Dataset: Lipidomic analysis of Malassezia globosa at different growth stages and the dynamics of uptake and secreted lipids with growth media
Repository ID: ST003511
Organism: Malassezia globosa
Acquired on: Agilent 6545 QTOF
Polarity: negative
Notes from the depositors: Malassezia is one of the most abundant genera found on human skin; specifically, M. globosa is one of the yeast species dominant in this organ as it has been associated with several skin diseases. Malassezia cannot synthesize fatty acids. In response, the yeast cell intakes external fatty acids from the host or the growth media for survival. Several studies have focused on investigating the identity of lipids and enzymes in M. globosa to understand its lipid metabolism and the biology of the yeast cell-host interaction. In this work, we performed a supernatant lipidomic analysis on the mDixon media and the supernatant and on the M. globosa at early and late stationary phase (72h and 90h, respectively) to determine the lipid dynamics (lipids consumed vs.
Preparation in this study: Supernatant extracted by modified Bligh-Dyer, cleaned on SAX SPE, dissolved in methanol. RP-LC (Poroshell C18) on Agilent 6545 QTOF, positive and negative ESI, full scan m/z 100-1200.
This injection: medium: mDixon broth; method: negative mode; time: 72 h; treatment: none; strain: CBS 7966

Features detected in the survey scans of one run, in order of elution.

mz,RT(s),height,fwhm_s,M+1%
129.003,474,9.4e2,2,-
247.024,475,2.3e3,2,-
246.064,475,1.1e3,2,-
263.035,475,9.6e2,2,-
383.319,475,9.4e2,1,-
231.012,476,1.1e3,7,-
290.034,476,9.4e2,2,-
129.021,478,1.9e3,6,-
177.017,478,9.4e2,21,-
235.022,478,9.2e2,2,-
429.266,478,1.4e3,3,-
261.042,478,1.0e3,5,-
104.021,478,9.5e2,2,-
472.278,479,1.3e3,3,-
445.086,479,1.2e3,3,-
489.315,480,1.0e3,8,-
148.008,481,1.0e3,7,-
104.997,481,1.4e3,11,-
217.035,481,1.1e3,8,-
190.019,483,1.7e3,4,-
160.011,483,1.2e3,1,-
233.009,484,2.3e3,5,-
113.003,484,2.0e3,5,-
112.006,484,1.4e3,2,-
221.025,485,1.1e3,3,-
174.024,485,1.5e3,9,-
235.023,485,1.3e3,5,-
136.863,486,1.7e3,3,-
172.831,486,1.9e3,5,-
736.168,488,2.0e3,3,-
753.160,488,1.2e3,3,67
147.009,488,1.8e3,6,-
639.165,488,1.7e3,4,55
781.176,488,9.9e2,3,56
217.035,490,9.5e2,8,-
185.010,490,1.0e3,2,-
231.013,492,9.8e2,3,-
119.025,492,9.2e2,6,-
220.028,493,9.6e2,7,-
232.013,495,1.6e3,6,-
219.028,495,1.6e3,9,-
234.026,495,1.1e3,18,-
619.137,495,9.1e2,4,62
233.030,496,9.3e2,10,-
114.936,497,9.7e2,7,-
156.014,498,1.2e3,7,-
206.014,498,1.1e3,9,-
146.012,499,1.4e3,2,-
207.012,500,9.6e2,3,-
116.929,500,9.2e2,5,-
132.013,501,1.5e3,7,-
262.039,501,9.3e2,13,-
103.002,502,1.5e3,3,-
159.028,502,9.6e2,2,-
139.007,503,1.1e3,3,-
229.017,503,9.6e2,3,-
161.005,503,1.1e3,7,-
201.023,505,1.9e3,10,-
116.025,505,1.4e3,2,-
191.016,506,1.4e3,5,-
128.998,507,1.0e3,2,-
125.900,508,1.4e3,17,-
231.011,508,1.0e3,4,-
235.023,509,1.1e3,3,-
217.036,510,1.1e3,6,-
248.025,510,1.8e3,6,-
207.010,510,1.1e3,2,-
249.021,510,2.3e3,8,-
530.321,511,9.4e2,8,-
233.009,512,2.1e3,10,-
186.007,512,2.0e3,8,-
185.010,512,1.2e3,4,-
187.004,512,2.0e3,4,-
112.006,513,1.3e3,9,-
143.901,513,2.0e3,3,-
220.027,513,9.9e2,8,-
247.024,514,1.5e3,23,-
245.029,514,1.0e3,2,-
176.005,514,9.5e2,2,-
983.992,514,1.1e3,11,-
313.080,515,2.0e3,4,33
755.176,515,1.4e3,3,-
149.009,515,1.2e3,4,-
221.009,515,9.9e2,3,-
796.171,515,1.9e3,4,-
841.176,515,1.5e3,4,72
824.182,515,1.4e3,3,-
218.031,516,1.4e3,4,-
800.170,516,1.1e3,5,-
246.026,516,1.5e3,4,-
531.317,518,1.1e3,12,-
471.277,519,1.8e3,8,-
755.177,520,1.3e3,5,-
519.105,520,1.7e3,3,44
729.180,520,1.4e3,4,-
745.084,520,1.4e3,3,66
756.176,520,1.2e3,4,63
732.068,520,1.1e3,4,-
836.132,520,1.0e3,3,69
451.294,520,1.8e3,5,-
725.644,520,1.6e3,4,56
297.048,520,1.3e3,5,-
731.068,520,1.3e3,4,-
835.134,520,1.2e3,4,-
312.173,520,1.0e3,6,-
416.327,520,9.7e2,6,-
387.099,520,9.7e2,5,-
805.107,521,2.3e3,3,55
265.149,521,1.5e3,4,-
447.065,521,1.2e3,2,-
743.602,521,1.2e3,3,-
383.191,521,1.1e3,3,-
773.643,521,9.7e2,4,-
309.176,521,9.7e2,2,-
326.189,521,2.1e3,3,-
505.335,521,1.6e3,4,34
421.228,521,1.4e3,3,-
284.301,521,1.2e3,4,-
415.323,521,1.1e3,4,-
351.253,521,1.1e3,4,-
414.274,521,1.1e3,3,-
451.326,521,1.0e3,4,-
473.282,521,9.8e2,5,-
730.180,521,9.4e2,5,68
335.013,521,9.1e2,4,-
486.293,521,1.9e3,6,-
132.923,521,1.5e3,2,-
417.286,521,1.5e3,2,-
297.154,521,1.4e3,2,-
329.271,521,1.4e3,3,-
337.206,521,1.2e3,4,-
315.077,522,1.2e3,3,-
849.117,522,1.1e3,3,-
489.280,522,1.3e3,4,-
565.381,522,1.2e3,4,-
661.441,522,1.2e3,3,-
485.295,522,9.6e2,3,-
224.029,522,9.2e2,5,-
487.291,523,1.8e3,3,39
109.041,523,1.3e3,4,-
445.280,523,1.1e3,7,-
458.281,523,9.3e2,8,-
459.278,524,1.2e3,7,-
139.007,524,1.2e3,4,-
470.280,524,1.1e3,4,-
104.021,524,1.0e3,5,-
105.017,524,1.8e3,7,-
513.328,525,9.3e2,3,-
220.028,525,9.8e2,2,-
170.833,526,1.7e3,6,-
174.007,526,2.2e3,7,-
219.029,526,1.1e3,9,-
168.836,527,1.3e3,8,-
159.022,527,1.2e3,8,-
172.831,527,1.2e3,5,-
219.027,527,1.2e3,2,-
249.020,527,1.3e3,4,-
112.006,527,1.1e3,7,-
218.929,527,9.8e2,6,-
246.027,528,1.3e3,5,-
187.004,528,1.8e3,7,-
146.012,528,1.4e3,4,-
247.025,528,1.2e3,7,-
219.049,528,1.1e3,2,-
128.999,528,1.1e3,3,-
129.021,529,1.4e3,6,-
530.322,529,1.2e3,3,-
234.026,529,1.2e3,2,-
174.025,529,1.2e3,8,-
559.330,529,9.3e2,5,-
147.009,529,1.5e3,3,-
156.015,529,1.1e3,3,-
309.281,530,1.9e3,6,26
248.025,530,1.8e3,7,-
516.325,530,1.2e3,4,-
104.997,530,1.2e3,9,-
465.342,531,1.1e3,4,-
107.025,531,1.1e3,8,-
415.326,531,9.4e2,2,-
139.007,532,1.2e3,5,-
313.079,532,2.1e3,4,-
416.326,532,1.1e3,6,-
109.041,533,1.7e3,2,-
489.280,533,9.9e2,2,-
255.234,533,1.4e3,4,-
335.013,533,1.2e3,1,-
149.009,533,1.0e3,3,-
595.104,534,1.1e3,2,55
715.128,534,1.0e3,3,-
415.322,534,9.2e2,4,-
293.179,534,2.0e3,6,-
167.836,534,9.1e2,4,-
489.324,535,1.1e3,4,-
247.060,537,1.3e3,2,-
136.863,537,1.3e3,5,-
531.318,537,1.2e3,18,-
231.015,537,1.0e3,9,-
172.830,538,1.6e3,14,-
246.026,538,1.4e3,8,-
219.029,539,1.6e3,10,-
